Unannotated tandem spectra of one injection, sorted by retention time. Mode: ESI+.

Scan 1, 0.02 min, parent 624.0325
624.035(35) 622.029(999) 558.016(34) 540.005(152) 477.987(43) 475.993(43) 455.987(31) 413.973(26) 393.970(35)

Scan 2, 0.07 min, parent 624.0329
624.036(28) 622.029(999) 558.016(44) 540.005(152) 477.990(50) 475.994(33) 455.986(36) 415.971(23) 413.976(27) 393.972(40) 331.956(31)

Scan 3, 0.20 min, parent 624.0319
624.030(40) 622.029(999) 558.013(60) 541.009(23) 540.004(139) 477.988(52) 475.994(34) 455.988(40) 413.979(45) 393.970(40) 331.956(25)

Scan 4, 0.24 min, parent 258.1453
258.148(44) 244.176(36) 240.109(46) 201.933(35) 192.081(39) 185.074(69) 184.073(530) 179.059(40) 172.000(37) 170.085(36) 169.989(40) 167.065(43) 166.063(297) 156.068(42) 147.080(43) 130.084(35) 125.000(999) 113.111(39) 110.898(46) 110.086(42) 104.107(609) 98.985(169)

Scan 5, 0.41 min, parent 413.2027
301.185(69) 298.130(80) 255.138(79) 245.112(101) 227.106(181) 209.093(97) 200.110(92) 199.108(387) 188.113(134) 187.108(999) 181.097(141) 175.116(151) 157.134(83) 155.078(87) 152.054(99) 147.111(185) 137.046(466) 136.073(77) 130.087(104) 130.047(106) 129.101(107) 110.071(198)

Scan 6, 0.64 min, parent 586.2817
584.379(191) 454.229(321) 432.221(188) 367.178(207) 353.177(187) 339.191(228) 327.172(338) 326.172(538) 291.130(259) 262.117(191) 261.116(747) 244.094(559) 243.111(547) 227.063(504) 215.135(356) 213.087(999) 209.099(195) 193.075(187) 185.092(747) 183.149(207) 171.074(236) 166.057(214)

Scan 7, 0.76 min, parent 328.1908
313.186(133) 291.132(399) 263.138(695) 249.126(206) 235.149(162) 234.145(999) 221.128(461) 220.144(194) 216.134(279) 199.104(134) 195.078(153) 193.132(444) 185.089(196) 183.149(420) 166.086(129) 157.094(276) 147.114(398) 130.087(235) 129.102(366) 125.072(176) 116.069(180) 110.073(163)

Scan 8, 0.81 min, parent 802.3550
802.352(999) 786.335(173) 785.338(221) 670.325(167) 669.313(338) 569.268(188) 568.274(256) 551.243(173) 477.193(593) 460.171(268) 459.181(233) 455.227(215) 454.230(674) 443.146(177) 442.159(199) 344.153(185) 343.198(341) 327.131(212) 326.170(562) 308.159(200) 243.106(174) 213.087(455)

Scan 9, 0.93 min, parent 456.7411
407.710(227) 407.209(215) 350.219(268) 347.193(283) 258.147(225) 251.150(318) 238.140(202) 237.133(603) 223.153(409) 220.105(428) 218.086(205) 217.085(405) 209.137(484) 201.127(250) 169.103(225) 166.058(385) 164.118(279) 147.114(383) 141.101(215) 130.088(403) 129.102(337) 110.071(999)

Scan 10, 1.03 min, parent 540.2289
366.132(101) 349.124(81) 348.116(343) 338.136(77) 321.168(58) 263.133(99) 251.104(66) 236.145(68) 235.142(147) 229.125(59) 185.057(83) 175.108(66) 175.072(141) 171.074(58) 157.061(62) 143.117(59) 139.054(60) 137.078(101) 136.075(999) 130.053(107) 129.101(89) 110.072(102)

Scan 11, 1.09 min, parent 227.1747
212.065(101) 209.136(106) 165.081(125) 164.113(105) 154.039(101) 152.022(108) 151.046(110) 145.929(170) 137.987(115) 137.079(106) 136.072(187) 132.924(110) 124.086(112) 123.026(106) 118.967(151) 117.031(108) 114.973(117) 114.090(999) 107.052(103) 103.058(117) 101.962(173) 98.969(124)

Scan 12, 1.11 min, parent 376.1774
279.131(999) 277.120(239) 243.130(202) 217.083(986) 213.089(264) 209.087(261) 199.068(380) 197.127(469) 187.108(236) 182.078(231) 181.060(996) 175.101(206) 174.134(197) 173.129(367) 172.061(371) 167.086(254) 157.059(218) 139.049(353) 132.101(439) 129.103(338) 110.070(358) 102.055(381)

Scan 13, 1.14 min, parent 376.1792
280.137(423) 279.134(716) 243.132(237) 233.131(306) 217.082(999) 204.136(256) 199.072(457) 197.130(647) 183.113(235) 181.060(982) 172.062(343) 169.097(258) 167.083(318) 157.063(488) 147.114(256) 136.075(341) 131.084(232) 129.101(475) 129.067(258) 110.074(367) 104.052(237) 102.055(427)

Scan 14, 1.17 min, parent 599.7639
433.244(238) 383.193(179) 366.128(248) 361.250(162) 360.138(545) 348.119(155) 327.126(167) 302.102(170) 244.167(199) 234.142(344) 223.115(170) 213.086(189) 203.068(233) 201.088(253) 175.067(339) 173.056(268) 167.085(150) 148.063(172) 137.079(368) 136.076(999) 130.084(164) 129.101(172)

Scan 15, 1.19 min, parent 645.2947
645.296(402) 636.781(348) 571.212(235) 523.242(218) 475.169(288) 454.236(270) 327.179(212) 326.167(539) 296.153(206) 248.159(548) 245.076(204) 213.087(999) 186.095(290) 185.092(770) 183.147(227) 174.064(258) 171.078(239) 155.075(295) 147.113(235) 130.090(227) 129.102(247) 125.078(260)

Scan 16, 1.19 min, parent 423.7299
376.262(248) 343.206(227) 294.138(223) 255.143(344) 227.063(215) 214.125(248) 207.114(209) 201.120(309) 199.107(223) 191.121(399) 189.125(254) 181.058(244) 175.120(588) 173.089(215) 159.078(231) 156.075(215) 155.083(213) 136.075(788) 130.085(231) 129.102(999) 129.067(213) 120.080(852)

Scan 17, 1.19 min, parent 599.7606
597.313(124) 373.120(113) 366.126(132) 361.137(187) 360.144(113) 349.124(122) 348.117(305) 345.177(150) 338.127(146) 320.124(179) 316.115(111) 302.104(179) 292.128(121) 259.132(140) 241.082(155) 235.144(143) 231.103(124) 200.075(136) 187.113(124) 186.118(123) 136.074(999) 115.052(155)

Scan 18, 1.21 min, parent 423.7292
343.208(124) 295.191(130) 281.105(116) 258.148(130) 255.146(270) 248.159(123) 242.197(117) 230.150(141) 212.163(121) 191.117(256) 175.119(164) 173.129(115) 171.112(136) 147.112(136) 136.074(403) 129.102(388) 127.089(112) 121.083(159) 120.080(999) 115.085(110) 110.073(208) 103.053(150)

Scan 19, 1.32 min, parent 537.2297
535.274(133) 390.987(127) 347.172(219) 323.134(124) 300.112(141) 277.137(225) 276.136(537) 243.146(121) 240.101(124) 226.119(153) 219.109(148) 205.094(152) 199.104(140) 191.109(136) 191.062(205) 185.088(117) 158.091(124) 136.075(163) 134.044(222) 129.068(173) 120.081(999) 101.069(218)

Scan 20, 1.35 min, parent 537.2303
537.227(144) 404.076(95) 391.231(116) 376.203(110) 347.177(97) 319.181(129) 312.157(96) 301.167(129) 277.137(111) 276.135(433) 262.103(360) 213.097(118) 205.094(147) 195.075(119) 191.114(98) 191.066(158) 189.083(106) 185.089(104) 175.122(143) 134.043(181) 130.049(96) 120.080(999)

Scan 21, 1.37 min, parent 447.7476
387.196(361) 362.157(361) 258.147(456) 244.093(437) 243.133(785) 240.130(451) 227.101(421) 217.115(539) 215.135(467) 213.129(366) 203.132(430) 197.128(576) 187.144(999) 187.070(421) 159.083(430) 147.110(357) 143.119(587) 142.122(405) 133.060(644) 130.085(378) 129.101(822) 110.071(417)

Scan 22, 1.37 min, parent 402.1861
309.132(309) 234.101(197) 217.117(285) 208.074(195) 205.116(197) 201.124(330) 195.087(217) 187.142(262) 187.105(342) 185.167(296) 185.054(203) 183.144(287) 182.079(236) 173.127(999) 173.090(616) 165.054(314) 157.133(218) 155.079(270) 143.117(327) 136.075(729) 110.070(530) 102.055(210)

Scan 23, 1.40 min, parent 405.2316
339.216(53) 305.176(57) 205.116(60) 203.104(59) 202.125(76) 201.122(306) 201.083(62) 187.105(60) 187.071(70) 186.171(65) 186.124(80) 185.090(68) 175.118(108) 174.133(83) 173.128(999) 173.090(78) 136.075(65) 129.102(82) 128.106(89) 120.081(84) 110.070(170) 106.051(66)

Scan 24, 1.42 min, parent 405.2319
213.160(51) 205.119(175) 203.106(60) 201.121(223) 197.129(51) 189.082(57) 187.140(51) 187.108(62) 186.122(57) 185.167(51) 185.092(48) 174.131(129) 173.128(999) 173.091(68) 158.093(60) 145.098(52) 144.064(56) 136.074(78) 134.079(53) 129.103(85) 120.081(111) 110.072(72)

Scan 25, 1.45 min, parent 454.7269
389.218(124) 332.196(118) 331.194(154) 261.156(205) 243.137(135) 233.163(117) 226.117(238) 215.143(150) 203.101(254) 195.076(127) 187.070(174) 186.086(148) 158.091(113) 157.096(180) 147.113(192) 140.070(153) 136.075(119) 130.084(118) 129.101(234) 129.063(180) 121.084(159) 120.081(999)

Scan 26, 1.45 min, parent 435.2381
325.184(424) 313.184(383) 295.140(297) 271.092(309) 244.168(860) 231.095(858) 211.141(327) 203.100(999) 194.091(303) 187.114(422) 186.068(345) 185.090(424) 183.149(527) 175.115(301) 173.088(339) 159.079(494) 155.081(454) 141.102(345) 140.071(506) 136.074(299) 120.080(468) 110.071(367)

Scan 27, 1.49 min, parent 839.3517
839.357(999) 836.377(197) 822.330(205) 821.336(289) 750.305(409) 723.331(197) 606.244(337) 605.245(225) 588.226(455) 477.217(275) 474.219(221) 460.183(214) 412.136(214) 366.180(300) 363.149(219) 315.122(249) 257.090(205) 243.108(361) 235.103(225) 207.111(243) 186.088(212) 177.086(197)

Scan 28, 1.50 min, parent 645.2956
645.293(637) 603.273(160) 588.281(177) 587.786(156) 506.244(278) 454.225(296) 374.121(162) 359.194(199) 344.154(158) 339.203(168) 327.170(208) 326.168(309) 248.161(309) 214.089(217) 213.086(999) 211.140(201) 196.059(337) 185.092(772) 183.149(318) 171.076(162) 147.112(236) 129.100(195)

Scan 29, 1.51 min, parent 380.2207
313.206(354) 303.149(213) 295.187(207) 288.202(330) 286.189(200) 264.151(201) 240.133(218) 235.143(235) 201.123(999) 184.098(201) 175.116(238) 171.076(198) 156.099(192) 144.062(255) 137.080(339) 136.075(635) 130.089(252) 129.102(391) 129.066(207) 126.057(345) 120.078(494) 110.073(260)

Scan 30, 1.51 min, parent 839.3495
839.343(999) 704.287(161) 663.269(137) 622.042(106) 607.243(198) 606.245(145) 589.233(106) 516.205(182) 477.207(108) 459.189(149) 414.175(132) 390.180(111) 372.157(242) 366.174(108) 363.150(182) 349.147(175) 331.134(121) 243.102(105) 235.103(162) 217.064(108) 215.113(120) 207.113(291)

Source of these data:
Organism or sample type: Mus musculus
Acquired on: maXis
Preparation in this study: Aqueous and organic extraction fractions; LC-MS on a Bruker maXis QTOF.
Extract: aqueous
Study: Mouse dataset
Keywords: Mouse
Accession: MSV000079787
